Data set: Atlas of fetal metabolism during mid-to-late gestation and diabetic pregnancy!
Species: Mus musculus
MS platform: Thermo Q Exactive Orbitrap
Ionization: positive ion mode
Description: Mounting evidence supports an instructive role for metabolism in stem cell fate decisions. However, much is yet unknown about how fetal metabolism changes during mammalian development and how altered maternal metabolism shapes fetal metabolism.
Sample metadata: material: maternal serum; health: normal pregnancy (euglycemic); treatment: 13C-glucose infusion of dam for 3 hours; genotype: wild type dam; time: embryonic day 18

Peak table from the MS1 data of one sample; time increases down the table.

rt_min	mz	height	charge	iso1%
2.12	128.1067	1.4e5	-	-
2.12	175.0894	1.4e5	-	-
2.12	106.0651	1.3e5	-	-
2.12	316.1742	1.2e5	-	-
2.12	231.0580	1.0e5	-	-
2.17	383.3252	2.3e5	-	-
2.17	282.3170	1.9e5	-	-
2.17	162.1119	1.5e5	-	-
2.17	922.7791	1.2e5	-	-
2.17	197.0931	1.0e5	-	-
2.22	158.0807	1.8e5	-	-
2.22	222.0518	1.7e5	-	-
2.22	146.1170	1.6e5	-	-
2.22	283.2474	7.4e4	-	-
2.22	245.0370	7.0e4	-	-
2.22	146.0595	6.4e4	-	-
2.27	251.1017	2.9e5	1	18
2.27	282.2331	2.3e5	-	-
2.27	173.1279	1.9e5	-	-
2.27	873.7702	1.5e5	-	-
2.27	590.3581	1.2e5	-	-
2.27	131.1175	6.2e4	-	-
2.32	192.0682	2.5e5	-	-
2.32	100.0758	2.5e5	-	-
2.32	875.7845	1.6e5	1	77
2.32	251.0477	1.3e5	-	-
2.32	137.0804	7.3e4	-	-
2.32	174.0544	7.1e4	-	-
2.32	169.0966	6.4e4	-	-
2.38	204.0683	8.9e4	-	-
2.38	276.1947	7.9e4	-	-
2.38	896.7650	7.7e4	-	-
2.38	461.3354	7.6e4	-	-
2.38	190.0491	7.0e4	-	-
2.38	219.1735	5.8e4	-	-
2.38	169.1219	5.7e4	-	-
2.38	828.5479	5.7e4	-	-
2.38	281.2129	5.4e4	-	-
2.43	218.1743	1.9e5	-	-
2.43	332.3298	1.4e5	-	-
2.43	86.0604	1.3e5	-	-
2.43	132.1016	8.3e4	-	-
2.43	243.0967	7.8e4	-	-
2.43	391.2827	6.3e4	-	-
2.43	203.1270	5.1e4	-	-
2.48	150.0578	2.0e5	-	-
2.48	123.0182	1.0e5	-	-
2.48	127.0500	9.0e4	-	-
2.48	900.7956	6.5e4	-	-
2.48	158.1534	4.2e4	-	-
2.53	123.0711	1.5e5	-	-
2.53	123.0400	1.3e5	-	-
2.53	124.0966	7.7e4	-	-
2.53	402.3097	7.0e4	-	-
2.53	433.3294	6.5e4	-	-
2.53	591.3619	5.5e4	-	-
2.53	107.0703	4.7e4	-	-
2.58	160.0963	2.2e5	-	-
2.58	136.0389	1.3e5	-	-
2.58	124.0522	8.4e4	-	-
2.58	380.0854	6.5e4	-	-
2.58	153.1157	5.3e4	-	-
2.58	609.3426	4.6e4	-	-
2.63	282.1568	2.9e5	-	-
2.63	154.0493	1.8e5	-	-
2.63	309.3249	1.5e5	-	-
2.63	434.3359	1.1e5	-	-
2.63	130.0860	1.0e5	-	-
2.63	123.0598	7.6e4	-	-
2.63	123.0474	4.4e4	-	-
2.63	177.0653	4.3e4	-	-
2.68	429.3128	1.1e5	-	-
2.68	123.0413	1.1e5	-	-
2.68	246.1689	8.9e4	-	-
2.68	282.2475	8.6e4	-	-
2.68	231.1330	7.9e4	-	-
2.68	175.0473	6.7e4	-	-
2.68	130.0648	6.0e4	-	-
2.68	164.0535	5.2e4	-	-
2.68	164.1277	3.5e4	-	-
2.73	123.0195	1.2e5	-	-
2.73	116.0705	1.1e5	-	-
2.73	163.0611	8.2e4	-	-
2.73	159.1123	7.6e4	-	-
2.73	262.0231	7.1e4	-	-
2.73	153.0145	6.9e4	-	-
2.73	436.1584	6.1e4	-	-
2.73	154.0610	4.2e4	-	-
2.73	244.1900	3.3e4	-	-
2.73	170.0806	2.9e4	-	-
2.78	190.1067	2.8e5	1	12
2.78	206.0843	1.7e5	-	-
2.78	176.0370	1.5e5	-	-
2.78	271.0736	1.4e5	-	-
2.78	153.0438	6.7e4	-	-
2.78	228.1223	5.4e4	-	-
2.78	212.0837	5.2e4	-	-
2.78	153.0588	4.4e4	-	-
2.78	160.0422	4.2e4	-	-
2.78	435.3395	3.8e4	-	-
2.78	155.0809	3.3e4	-	-
2.78	200.1275	3.1e4	-	-
2.78	201.1016	2.9e4	-	-
2.83	145.9797	3.4e4	-	-
2.83	146.0596	3.2e4	-	-
2.83	509.2776	3.2e4	-	-
2.89	233.0912	1.9e5	-	-
2.89	188.0912	1.9e5	-	-
2.89	142.0859	1.1e5	-	-
2.89	282.2389	4.9e4	-	-
2.89	217.1062	4.4e4	-	-
2.89	385.2723	3.9e4	-	-
2.89	256.8497	3.5e4	-	-
2.89	441.7863	3.4e4	-	-
2.89	801.5487	2.9e4	-	-
2.94	282.3993	2.0e5	-	-
2.94	286.1022	1.1e5	-	-
2.94	109.0318	8.3e4	-	-
2.94	219.0176	3.0e4	-	-
2.94	154.0439	3.0e4	-	-
2.99	232.1535	2.5e5	1	12
2.99	148.1327	1.1e5	-	-
2.99	400.2425	9.3e4	-	-
2.99	113.0709	5.7e4	-	-
2.99	282.3174	3.8e4	-	-
2.99	72.0441	3.5e4	-	-
2.99	102.0915	3.1e4	-	-
2.99	224.1848	2.9e4	-	-
2.99	189.1129	2.7e4	-	-
2.99	100.1121	2.5e4	-	-
2.99	208.1900	2.4e4	-	-
3.04	144.0651	1.7e5	-	-
3.04	281.2941	1.2e5	-	-
3.04	169.0602	6.2e4	-	-
3.04	168.1014	5.7e4	-	-
3.04	178.0527	5.1e4	-	-
3.04	229.0810	4.0e4	-	-
3.04	118.1225	3.3e4	-	-
3.04	153.0904	3.1e4	-	-
3.04	276.1797	2.7e4	-	-
3.04	85.0651	2.6e4	-	-
3.04	171.1372	2.5e4	-	-
3.04	762.5852	2.5e4	-	-
3.09	282.3257	2.0e5	-	-
3.09	168.0650	8.3e4	-	-
3.09	151.0610	8.0e4	-	-
3.09	283.1026	7.6e4	-	-
3.09	212.1029	5.2e4	-	-
3.09	113.0345	5.0e4	-	-
3.09	134.0808	3.7e4	-	-
3.09	128.0703	3.5e4	-	-
3.09	441.1501	3.0e4	-	-
3.09	519.3235	2.8e4	-	-
3.09	388.1948	2.2e4	-	-
3.09	192.0647	2.0e4	-	-
3.14	212.1744	4.8e4	-	-
3.14	216.1588	4.6e4	-	-
3.14	245.1487	4.0e4	-	-
3.14	240.1011	2.5e4	-	-
3.14	332.1841	2.4e4	-	-
3.14	180.1013	2.3e4	-	-
3.14	143.1063	2.2e4	-	-
3.14	182.0807	2.0e4	-	-
3.19	574.3145	2.1e4	-	-
3.19	360.2003	1.9e4	-	-
3.25	224.0909	2.5e5	1	12
3.25	223.1069	1.3e5	-	-
3.25	217.1175	9.0e4	-	-
3.25	246.0729	2.2e4	-	-
3.25	280.0840	2.2e4	-	-
3.25	244.0364	1.9e4	-	-
3.25	232.1172	1.6e4	-	-
3.30	242.0990	5.9e4	-	-
3.30	231.0831	4.0e4	-	-
3.30	342.2008	3.2e4	-	-
3.30	415.2971	3.1e4	-	-
3.30	228.0619	3.0e4	-	-
3.30	229.1902	2.2e4	-	-
3.30	212.0738	2.2e4	-	-
3.30	251.0476	2.1e4	-	-
3.35	256.1646	1.0e5	-	-
3.35	234.1499	3.1e4	-	-
3.35	212.1158	1.7e4	-	-
3.40	257.9798	9.1e4	-	-
3.40	309.1432	4.4e4	-	-
3.40	150.1120	3.4e4	-	-
3.40	197.0681	3.0e4	-	-
3.40	253.0244	2.8e4	-	-
3.40	237.1225	2.2e4	-	-
3.40	88.0219	1.9e4	-	-
3.40	469.0669	1.6e4	-	-
3.45	248.0691	9.1e4	-	-
3.45	151.0861	9.0e4	-	-
3.45	258.1075	7.2e4	-	-
3.45	156.0415	5.9e4	-	-
3.45	231.0428	3.6e4	-	-
3.45	217.0812	3.5e4	-	-
3.45	273.9534	2.2e4	-	-
3.45	313.9821	2.0e4	-	-
3.45	340.1014	1.8e4	-	-
3.45	268.1032	1.7e4	-	-
3.45	227.1016	1.7e4	-	-
3.45	267.0964	1.7e4	-	-
3.51	124.0391	7.2e4	-	-
3.51	242.1126	6.9e4	-	-
3.51	200.1639	6.1e4	-	-
3.51	257.1122	3.9e4	-	-
3.51	226.1275	3.7e4	-	-
3.51	145.0967	3.3e4	-	-
3.51	245.0261	1.9e4	-	-
3.51	262.1923	1.5e4	-	-
3.51	134.0101	1.5e4	-	-
3.56	139.0498	1.0e5	-	-
3.56	212.0625	6.8e4	-	-
3.56	244.1171	2.0e4	-	-
3.56	240.0706	1.9e4	-	-
3.56	380.0718	1.8e4	-	-
3.56	134.0188	1.7e4	-	-
3.56	318.9375	1.5e4	-	-
3.61	139.0420	5.0e4	-	-
3.61	162.0545	5.0e4	-	-
3.61	213.0516	4.1e4	-	-
3.61	126.0660	3.6e4	-	-
3.61	90.0552	3.3e4	-	-
3.61	134.0439	2.5e4	-	-
3.61	197.1279	2.4e4	-	-
3.61	210.0213	1.4e4	-	-
3.61	165.0754	1.3e4	-	-
3.61	288.1430	1.2e4	-	-
3.67	146.0807	8.2e4	-	-
3.67	186.0754	3.7e4	-	-
3.67	271.0917	2.4e4	-	-
3.67	182.1018	2.3e4	-	-
3.73	176.0700	1.4e5	1	9
3.73	241.1537	1.0e5	-	-
3.73	176.0912	9.3e4	-	-
3.73	171.0758	5.7e4	-	-
3.73	384.1781	2.8e4	-	-
3.73	234.9818	2.6e4	-	-
3.73	185.0584	2.4e4	-	-
3.73	334.1578	2.3e4	-	-
3.73	179.0907	1.9e4	-	-
3.73	156.0650	1.5e4	-	-
3.73	210.1331	1.5e4	-	-
3.73	118.0684	1.3e4	-	-
3.78	168.0319	1.0e5	-	-
3.78	114.0984	8.5e4	-	-
3.78	114.0790	8.0e4	-	-
3.78	328.1375	7.6e4	1	30
3.78	166.0271	7.1e4	-	-
3.78	114.0331	7.0e4	-	-
3.78	115.0865	5.7e4	-	-
3.78	114.0703	5.5e4	-	-
3.78	395.3362	4.5e4	-	-
3.78	141.0206	4.1e4	-	-
3.78	190.0139	3.6e4	-	-
3.78	371.1582	3.3e4	-	-
3.78	136.0614	2.7e4	-	-
3.78	141.0712	2.5e4	-	-
3.78	282.2220	2.4e4	-	-
3.78	114.0609	2.2e4	-	-
3.78	401.1005	1.8e4	-	-
3.78	189.1479	1.5e4	-	-
3.78	203.1019	1.4e4	-	-
3.78	318.1897	1.4e4	-	-
3.78	262.1430	1.4e4	-	-
3.83	166.0725	2.7e5	1	9
3.83	325.1525	1.1e5	-	-
3.83	115.0631	8.4e4	-	-
3.83	146.1171	7.3e4	-	-
3.83	227.1240	5.6e4	-	-
3.83	136.0478	4.7e4	-	-
3.83	141.1099	3.8e4	-	-
3.83	113.0597	3.7e4	-	-
3.83	95.0606	3.3e4	-	-
3.83	174.0754	3.2e4	-	-
3.83	141.0597	3.0e4	-	-
3.83	174.0578	2.7e4	-	-
3.83	136.0866	2.0e4	-	-
3.83	389.1690	1.9e4	-	-
3.83	171.0994	1.6e4	-	-
3.83	452.3198	1.5e4	-	-
3.83	184.0962	1.5e4	-	-
3.83	246.0964	1.3e4	-	-
3.89	166.1062	2.7e5	1	11
3.89	149.0804	1.4e5	-	-
3.89	114.0345	8.3e4	-	-
3.89	212.0859	8.2e4	-	-
3.89	114.0804	6.5e4	-	-
3.89	237.0860	4.5e4	-	-
3.89	142.0627	2.9e4	-	-
3.89	212.0529	2.8e4	-	-
3.89	175.1072	2.4e4	-	-
3.89	114.0496	2.2e4	-	-
3.89	652.3730	2.2e4	-	-
3.89	218.1015	2.0e4	-	-
3.89	171.0622	1.9e4	-	-
3.94	181.0522	1.7e5	1	9
3.94	200.2366	1.1e5	1	16
3.94	447.3565	8.5e4	1	33
3.94	212.0838	8.4e4	-	-
3.94	144.9817	7.0e4	-	-
3.94	300.1735	6.9e4	-	-
3.94	120.0655	6.8e4	-	-
3.94	544.1724	5.9e4	-	-
3.94	199.1559	5.5e4	-	-
3.94	138.0546	4.4e4	-	-
3.94	146.9798	3.3e4	-	-
3.94	314.1582	2.6e4	-	-
3.94	445.3405	2.5e4	-	-
3.94	77.0383	2.5e4	-	-
3.94	333.1097	2.4e4	-	-
3.94	297.1633	2.1e4	-	-
3.94	158.1104	2.0e4	-	-
3.94	254.1223	1.7e4	-	-
3.94	548.2943	1.4e4	-	-
3.99	331.1637	2.8e5	1	24
3.99	166.0784	2.2e5	-	-
3.99	166.0930	2.0e5	-	-
3.99	229.1538	1.9e5	1	12
3.99	226.0814	1.8e5	1	10
3.99	188.0674	1.7e5	-	-
3.99	404.2163	1.2e5	1	31
3.99	166.0916	1.2e5	-	-
3.99	167.0830	1.1e5	-	-
3.99	212.1769	1.1e5	-	-
3.99	212.1299	1.1e5	-	-
3.99	103.0543	9.7e4	-	-
3.99	149.0593	9.2e4	-	-
3.99	166.0952	7.7e4	-	-
3.99	166.0571	7.3e4	-	-
3.99	131.0489	5.3e4	-	-
3.99	118.0650	5.1e4	-	-
3.99	166.0971	4.6e4	-	-
3.99	346.1306	4.4e4	-	-
3.99	141.0832	4.3e4	-	-
3.99	214.0500	3.6e4	-	-
3.99	203.1381	3.5e4	-	-
3.99	472.1794	3.1e4	-	-
3.99	269.1485	3.0e4	-	-
3.99	401.0763	2.9e4	-	-
3.99	252.1432	2.8e4	-	-
3.99	158.1386	2.8e4	-	-
3.99	207.1124	2.5e4	-	-
3.99	276.1429	2.4e4	-	-
3.99	91.0539	2.3e4	-	-
3.99	355.0918	2.3e4	-	-
3.99	152.0372	2.3e4	-	-
3.99	158.1699	2.2e4	-	-
3.99	338.1695	2.1e4	-	-
3.99	324.1274	2.1e4	-	-
3.99	107.0491	1.9e4	-	-
3.99	117.1021	1.7e4	-	-
3.99	208.1173	1.6e4	-	-
3.99	242.1570	1.4e4	-	-
4.05	166.0300	2.7e5	1	10
4.05	294.1534	2.7e5	1	22
4.05	166.0636	2.5e5	1	12
4.05	166.0800	1.7e5	-	-
4.05	210.0495	1.0e5	-	-
4.05	166.0763	5.7e4	-	-
4.05	143.1175	4.7e4	-	-
4.05	120.0949	4.1e4	-	-
4.05	244.0624	4.0e4	-	-
4.05	301.1381	3.7e4	-	-
4.05	246.1326	3.4e4	-	-
4.05	211.9955	2.4e4	-	-
4.05	184.1172	2.2e4	-	-
4.05	416.0263	2.1e4	-	-
4.05	413.1219	1.7e4	-	-
4.05	446.0682	1.5e4	-	-
4.10	162.0756	1.9e5	1	9
4.10	166.1402	1.3e5	-	-
4.10	298.1133	9.9e4	-	-
4.10	338.0855	9.6e4	1	37
4.10	212.0143	9.3e4	-	-
4.10	336.1907	3.8e4	-	-
4.10	120.0456	3.4e4	-	-
4.10	215.1019	2.9e4	-	-
4.10	421.1358	2.2e4	-	-
4.10	341.0956	1.9e4	-	-
4.10	434.0369	1.8e4	-	-
4.10	183.0678	1.6e4	-	-
4.10	141.1129	1.5e4	-	-
4.10	329.0829	1.5e4	-	-
4.10	104.0427	1.5e4	-	-
4.10	235.1684	1.5e4	-	-
4.10	137.0376	1.4e4	-	-
4.15	119.0702	1.1e5	-	-
4.15	258.0800	6.9e4	-	-
4.15	240.1415	6.0e4	-	-
4.15	159.0621	6.0e4	-	-
4.15	302.1585	5.3e4	-	-
4.15	382.1988	3.6e4	-	-
4.15	212.1080	3.1e4	-	-
4.15	252.1238	3.1e4	-	-
4.15	406.1319	2.4e4	-	-
4.15	252.0529	2.4e4	-	-
4.15	201.0516	2.2e4	-	-
4.15	200.0912	2.1e4	-	-
